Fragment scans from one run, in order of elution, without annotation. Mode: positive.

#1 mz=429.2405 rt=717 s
- + up to 5%: 59.0620; 88.1131; 89.1138; 102.1265; 165.0872; 226.9962; 295.1976; 324.9637; 327.1418; 368.9321; 369.1924; 371.1691; 383.3266; 383.3467; 384.8862; 411.2749; 411.9361
- +++ over 20%: 429.2343

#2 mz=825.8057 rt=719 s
- + up to 5%: 239.2366
- +++ over 20%: 551.5037; 552.5074

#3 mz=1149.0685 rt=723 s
- + up to 5%: 549.4848; 565.5558; 861.7532; 876.8101; 877.8232; 890.7902; 1085.8517
- ++ 5 to 20%: 537.5235; 551.5039; 563.5395; 577.5187; 849.7906; 863.7690; 875.8077; 1132.0452
- +++ over 20%: 889.7866; 1149.0748

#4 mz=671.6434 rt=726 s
- + up to 5%: 120.9651; 123.1166; 393.2971; 415.2229; 635.1041; 635.6041; 669.5027; 670.0067
- ++ 5 to 20%: 551.5037; 573.4863
- +++ over 20%: 671.6446

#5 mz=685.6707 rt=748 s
- + up to 5%: 123.1157; 149.0232; 279.1591; 391.2845; 440.3824; 468.4186; 587.5025; 649.1177; 649.6218
- +++ over 20%: 685.6619

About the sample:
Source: Mus musculus
Method: QTOF positive mode
Genotype: wild type
Material: macrophages
Treatment: adipocyte conditioned medium, palmitate + oleate
Study: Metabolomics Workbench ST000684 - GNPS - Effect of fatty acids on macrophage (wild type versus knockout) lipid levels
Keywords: Metabolomics Workbench, ST000684, MS analysis
